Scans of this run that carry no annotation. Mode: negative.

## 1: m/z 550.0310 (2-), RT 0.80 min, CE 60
VS (> 70 %): 300.9994 | S (30–70 %): 95.0139, 123.0089, 125.0243, 173.0241, 229.0141, 275.0204 | M (10–30 %): 117.0347, 133.0296, 145.0297, 161.0251, 163.0405, 169.0143, 177.0194, 189.0195, 201.0203, 203.0351, 217.0145, 245.0100, 249.0402, 257.0096, 267.0305, 273.0051, 274.0095, 279.0322, 299.9901, 467.0262, 587.1264

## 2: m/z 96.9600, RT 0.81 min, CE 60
VS (> 70 %): 78.9591 | W (≤ 10 %): 96.9602

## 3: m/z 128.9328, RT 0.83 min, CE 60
VS (> 70 %): 84.9432 | W (≤ 10 %): 85.0296

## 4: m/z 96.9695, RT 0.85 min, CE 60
VS (> 70 %): 78.9591 | W (≤ 10 %): 96.9697

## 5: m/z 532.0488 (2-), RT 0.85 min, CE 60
VS (> 70 %): 249.0402, 275.0198, 300.9987 | S (30–70 %): 145.0295, 203.0353, 229.0152, 231.0301 | M (10–30 %): 95.0138, 117.0348, 123.0089, 124.0169, 125.0247, 133.0299, 147.0459, 159.0453, 163.0405, 173.0248, 175.0400, 177.0191, 190.0272, 191.0353, 201.0199, 217.0154, 248.0339, 257.0094, 258.0157, 273.0047, 274.0102

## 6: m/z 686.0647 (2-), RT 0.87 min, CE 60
VS (> 70 %): 275.0193, 300.9995 | S (30–70 %): 95.0140, 123.0091, 123.0452, 125.0244, 137.0244, 229.0147, 249.0424, 289.0717, 299.9901, 467.0259, 493.0064 | M (10–30 %): 109.0295, 145.0294, 151.0403, 161.0249, 173.0246, 175.0396, 201.0190, 203.0354, 231.0305, 245.0083, 245.0821, 273.0046, 274.0112, 457.0237, 465.0124

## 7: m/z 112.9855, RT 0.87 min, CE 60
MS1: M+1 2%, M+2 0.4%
VS (> 70 %): 68.9958 | W (≤ 10 %): 112.9857

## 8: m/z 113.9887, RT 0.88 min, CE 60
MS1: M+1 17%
VS (> 70 %): 68.9958, 69.9991 | W (≤ 10 %): 113.9889

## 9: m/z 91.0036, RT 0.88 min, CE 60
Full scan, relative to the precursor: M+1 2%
VS (> 70 %): 52.3428, 63.9959, 68.9784

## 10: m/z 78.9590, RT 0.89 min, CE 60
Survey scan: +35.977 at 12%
VS (> 70 %): 78.9591 | W (≤ 10 %): 62.9641

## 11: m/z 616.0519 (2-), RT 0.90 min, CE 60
VS (> 70 %): 249.0397, 275.0208, 300.9994 | S (30–70 %): 95.0136, 123.0090, 125.0243, 145.0294, 159.0457, 163.0398, 191.0357, 229.0143, 230.0232, 231.0295, 247.0241, 248.0327 | M (10–30 %): 91.4605, 117.0347, 124.0168, 133.0294, 161.0245, 173.0245, 175.0403, 223.6264, 273.0015, 471.4063, 643.3481, 665.0186, 1074.5396

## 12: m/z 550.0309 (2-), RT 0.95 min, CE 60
VS (> 70 %): 300.9993 | S (30–70 %): 95.0139, 123.0088, 125.0244, 229.0143, 275.0198 | M (10–30 %): 117.0348, 133.0297, 145.0295, 147.0455, 161.0246, 163.0405, 173.0242, 185.0244, 189.0191, 190.0275, 201.0191, 217.0139, 231.0299, 245.0097, 247.0246, 249.0386, 257.0096, 273.0040, 274.0104, 299.9923, 425.0151, 466.0275

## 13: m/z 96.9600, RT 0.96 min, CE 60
VS (> 70 %): 78.9591 | W (≤ 10 %): 96.9601

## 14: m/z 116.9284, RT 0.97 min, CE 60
VS (> 70 %): 73.0295, 99.9259, 116.9286 | W (≤ 10 %): 99.0088

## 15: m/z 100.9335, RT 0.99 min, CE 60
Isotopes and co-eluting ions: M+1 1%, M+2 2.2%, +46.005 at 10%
VS (> 70 %): 100.9336 | M (10–30 %): 73.0295, 83.9310 | W (≤ 10 %): 59.0140

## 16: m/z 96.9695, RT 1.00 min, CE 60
VS (> 70 %): 78.9591 | W (≤ 10 %): 96.9697

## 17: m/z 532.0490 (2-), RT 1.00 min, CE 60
VS (> 70 %): 249.0406, 300.9991 | S (30–70 %): 145.0297, 203.0352, 231.0295, 275.0197 | M (10–30 %): 95.0140, 117.0347, 123.0087, 125.0245, 147.0451, 161.0247, 163.0406, 169.0149, 173.0243, 175.0400, 177.0197, 189.0195, 191.0349, 201.0192, 229.0142, 245.0094, 247.0248, 248.0320, 257.0103, 273.0033, 274.0114, 299.9907

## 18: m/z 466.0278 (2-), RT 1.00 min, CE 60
VS (> 70 %): 300.9994 | S (30–70 %): 229.0145, 275.0202 | M (10–30 %): 101.0395, 125.0243, 145.0298, 157.0297, 161.0239, 163.0403, 169.0142, 172.0163, 173.0244, 184.0163, 185.0242, 191.0350, 201.0194, 217.0148, 245.0094, 249.0404, 257.0089, 258.0157, 273.0037, 274.0120, 299.9917, 314.0083, 332.7524, 493.0061 | W (≤ 10 %): 120.9015

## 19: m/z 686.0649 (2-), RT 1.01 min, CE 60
VS (> 70 %): 275.0194, 300.9989 | S (30–70 %): 95.0139, 109.0296, 123.0089, 123.0452, 125.0244, 145.0295, 229.0146, 245.0818, 249.0401, 289.0727, 299.9911, 457.0231, 467.0256, 493.0042 | M (10–30 %): 137.0246, 151.0403, 161.0243, 173.0245, 175.0401, 201.0197, 203.0348, 231.0299, 245.0086, 257.0093, 273.0037, 465.0110

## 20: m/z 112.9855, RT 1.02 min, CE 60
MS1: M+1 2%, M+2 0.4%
VS (> 70 %): 68.9958 | W (≤ 10 %): 112.9857

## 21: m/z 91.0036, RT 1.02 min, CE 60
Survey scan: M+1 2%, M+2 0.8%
VS (> 70 %): 52.2562, 56.7250, 57.4457, 60.8580, 76.2936 | S (30–70 %): 51.5470

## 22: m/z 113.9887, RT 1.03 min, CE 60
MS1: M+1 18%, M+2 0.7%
VS (> 70 %): 68.9958, 69.9991 | W (≤ 10 %): 113.9889

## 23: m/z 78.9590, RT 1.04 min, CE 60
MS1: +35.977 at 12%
VS (> 70 %): 78.9591 | W (≤ 10 %): 62.9642

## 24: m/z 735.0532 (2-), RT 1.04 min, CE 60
VS (> 70 %): 300.9988 | S (30–70 %): 123.0089, 125.0244, 249.0408, 275.0192, 289.0724, 299.9910, 457.0242, 467.0261, 493.0050 | M (10–30 %): 109.0295, 117.0350, 123.0453, 137.0246, 145.0292, 147.0458, 150.0321, 151.0403, 161.0247, 203.0357, 217.0140, 229.0144, 245.0095, 245.0822, 257.0097, 273.0047, 425.0164, 456.5191

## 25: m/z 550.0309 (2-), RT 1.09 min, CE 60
VS (> 70 %): 300.9991 | S (30–70 %): 95.0139, 123.0091, 125.0244, 229.0140, 275.0200 | M (10–30 %): 117.0347, 133.0293, 143.0144, 145.0297, 161.0241, 169.0144, 173.0239, 189.0198, 201.0201, 214.9990, 217.0143, 231.0293, 245.0088, 249.0396, 257.0106, 273.0048, 274.0125, 299.9919, 335.0196, 425.0168, 465.0135, 467.0260

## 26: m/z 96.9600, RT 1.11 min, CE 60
VS (> 70 %): 78.9591 | W (≤ 10 %): 96.9602

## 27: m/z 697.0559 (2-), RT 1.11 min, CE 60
VS (> 70 %): 300.9993 | S (30–70 %): 123.0089, 137.0246, 275.0203, 299.9920, 322.9819 | M (10–30 %): 125.0243, 145.0299, 151.0400, 161.0248, 173.0241, 175.0402, 189.0193, 191.0366, 201.0180, 203.0355, 216.0064, 229.0146, 231.0307, 249.0409, 273.0043, 274.0121, 285.0042, 289.0729, 312.9975, 425.0147, 446.9996, 563.8892

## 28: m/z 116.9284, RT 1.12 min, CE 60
VS (> 70 %): 99.9259, 116.9286 | W (≤ 10 %): 73.0296

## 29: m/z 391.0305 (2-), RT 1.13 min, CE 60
VS (> 70 %): 125.0243, 169.0142 | S (30–70 %): 229.0147, 275.0201, 300.9997 | M (10–30 %): 59.0137, 95.0139, 107.0143, 117.0347, 119.0505, 121.0297, 123.0090, 124.0169, 145.0292, 157.0295, 161.0244, 163.0409, 173.0249, 189.0198, 201.0194, 217.0140, 247.0250, 257.0096, 258.0143, 283.9970, 299.9913, 315.0152, 555.6903

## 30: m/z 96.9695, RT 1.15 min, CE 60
VS (> 70 %): 78.9591 | W (≤ 10 %): 96.9697

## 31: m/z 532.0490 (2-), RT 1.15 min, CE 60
VS (> 70 %): 249.0403, 275.0200, 300.9992 | S (30–70 %): 91.4614 | M (10–30 %): 95.0139, 117.0350, 123.0092, 125.0246, 145.0297, 147.0451, 159.0459, 163.0398, 169.0139, 173.0246, 175.0399, 177.0199, 189.0197, 190.0285, 191.0350, 201.0200, 203.0349, 229.0144, 231.0289, 245.0096, 248.0341, 257.0087, 299.9904, 467.0280

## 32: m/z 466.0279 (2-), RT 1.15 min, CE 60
VS (> 70 %): 300.9990 | S (30–70 %): 275.0199 | M (10–30 %): 95.0139, 117.0348, 123.0089, 124.0167, 125.0244, 133.0296, 145.0295, 161.0251, 163.0401, 169.0147, 173.0243, 177.0197, 189.0193, 191.0353, 200.0116, 201.0198, 203.0349, 217.0148, 229.0141, 231.0307, 245.0096, 249.0408, 257.0097, 273.0034, 274.0108, 425.0140

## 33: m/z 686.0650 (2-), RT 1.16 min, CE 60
VS (> 70 %): 275.0203, 300.9989 | S (30–70 %): 95.0139, 123.0091, 125.0246, 137.0240, 229.0145, 249.0403, 289.0722, 457.0251, 467.0263, 493.0013 | M (10–30 %): 109.0295, 123.0450, 145.0294, 149.0249, 161.0246, 173.0250, 185.0246, 190.0273, 201.0191, 231.0303, 245.0102, 245.0823, 257.0105, 273.0037, 274.0117, 299.9924

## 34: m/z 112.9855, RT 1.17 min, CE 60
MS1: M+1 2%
VS (> 70 %): 68.9958 | W (≤ 10 %): 112.9857

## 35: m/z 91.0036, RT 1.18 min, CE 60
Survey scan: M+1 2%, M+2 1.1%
VS (> 70 %): 59.8737, 63.1575, 63.5613, 64.0095, 81.1079

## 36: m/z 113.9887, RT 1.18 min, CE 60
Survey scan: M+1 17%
VS (> 70 %): 68.9958, 69.9991 | W (≤ 10 %): 113.9889

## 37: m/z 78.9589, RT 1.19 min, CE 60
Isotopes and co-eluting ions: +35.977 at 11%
VS (> 70 %): 78.9591 | W (≤ 10 %): 62.9641

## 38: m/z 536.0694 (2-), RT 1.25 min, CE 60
VS (> 70 %): 300.9994 | M (10–30 %): 145.0298, 229.0142, 249.0408, 275.0191 | W (≤ 10 %): 109.0297, 117.0347, 123.0455, 125.0243, 129.0352, 147.0449, 171.0094, 185.0242, 191.0551, 196.8680, 200.0123, 203.0359, 205.5609, 231.0291, 257.0095, 283.9954, 289.0724, 299.9917, 459.1370, 476.8785, 629.4067, 843.6179, 910.4436

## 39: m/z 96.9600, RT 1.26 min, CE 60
VS (> 70 %): 78.9591 | W (≤ 10 %): 96.9601

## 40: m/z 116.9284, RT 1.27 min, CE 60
VS (> 70 %): 99.9259, 116.9286 | W (≤ 10 %): 73.0295

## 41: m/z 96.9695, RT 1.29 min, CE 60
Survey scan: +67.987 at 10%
VS (> 70 %): 78.9591 | W (≤ 10 %): 96.9697

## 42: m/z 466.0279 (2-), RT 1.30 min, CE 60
VS (> 70 %): 300.9990 | S (30–70 %): 275.0198 | M (10–30 %): 95.0139, 117.0345, 124.0164, 125.0245, 145.0296, 147.0450, 161.0248, 163.0401, 169.0146, 173.0242, 175.0393, 185.0246, 189.0196, 201.0195, 203.0355, 217.0142, 229.0141, 231.0302, 245.0086, 249.0403, 257.0094, 273.0044, 274.0118, 299.9909 | W (≤ 10 %): 123.0089, 191.0347

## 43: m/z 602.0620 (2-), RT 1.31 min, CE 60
VS (> 70 %): 275.0205, 300.9983, 467.0260 | S (30–70 %): 109.0299, 123.0455, 145.0296, 249.0412, 289.0723, 299.9899, 493.0074 | M (10–30 %): 89.7446, 125.0244, 137.0251, 137.7500, 151.0400, 185.0238, 187.0408, 229.0147, 231.0323, 245.0819, 257.0107, 290.0801, 302.0015, 346.4109

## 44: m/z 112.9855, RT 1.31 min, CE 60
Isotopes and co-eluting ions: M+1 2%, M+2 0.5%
VS (> 70 %): 68.9958 | W (≤ 10 %): 112.9856

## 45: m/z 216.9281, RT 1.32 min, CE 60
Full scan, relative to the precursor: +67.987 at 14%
VS (> 70 %): 78.9591 | S (30–70 %): 96.9696 | M (10–30 %): 96.9603

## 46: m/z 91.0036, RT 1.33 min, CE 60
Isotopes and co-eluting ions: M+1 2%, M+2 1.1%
VS (> 70 %): 60.3968, 62.7108, 83.7888

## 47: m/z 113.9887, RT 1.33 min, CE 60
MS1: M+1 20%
VS (> 70 %): 68.9958, 69.9991 | W (≤ 10 %): 113.9889

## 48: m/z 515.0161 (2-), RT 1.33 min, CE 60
VS (> 70 %): 300.9991 | S (30–70 %): 78.9591, 91.4589, 96.9697, 229.0144, 275.0196, 466.0310 | M (10–30 %): 95.0137, 117.0346, 125.0242, 145.0295, 169.0148, 173.0242, 185.0254, 201.0193, 231.0297, 245.0085, 249.0395, 257.0097, 273.0038, 274.0119, 299.9909, 314.0060, 467.0239, 602.6650, 722.0731 | W (≤ 10 %): 157.0293, 183.8636

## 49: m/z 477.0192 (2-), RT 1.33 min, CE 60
VS (> 70 %): 300.9986 | S (30–70 %): 322.9827 | M (10–30 %): 145.0295, 172.0166, 173.0244, 200.0115, 201.0191, 229.0146, 275.0186, 283.9979, 299.9919, 452.9888 | W (≤ 10 %): 90.2344, 108.6158, 110.3009, 117.0344, 125.0249, 126.1246, 160.1156, 161.0246, 174.0308, 185.0250, 189.0193, 257.0105, 297.0018, 302.0041, 569.0654, 819.6058

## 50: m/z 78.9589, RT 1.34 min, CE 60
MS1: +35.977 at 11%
VS (> 70 %): 78.9591 | W (≤ 10 %): 62.9641

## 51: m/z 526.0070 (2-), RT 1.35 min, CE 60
VS (> 70 %): 300.9985 | S (30–70 %): 78.9590, 275.0203, 322.9805 | M (10–30 %): 96.9603, 140.0265, 141.4626, 141.8336, 145.0306, 175.0408, 189.0200, 213.0180, 228.0054, 229.0139, 257.0108, 299.9919, 445.3189, 452.0341, 470.9965, 731.3099 | W (≤ 10 %): 85.8776, 96.9699

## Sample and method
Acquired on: Thermo Q Exactive Orbitrap
Run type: pooled QC
Method: negative mode
Sample: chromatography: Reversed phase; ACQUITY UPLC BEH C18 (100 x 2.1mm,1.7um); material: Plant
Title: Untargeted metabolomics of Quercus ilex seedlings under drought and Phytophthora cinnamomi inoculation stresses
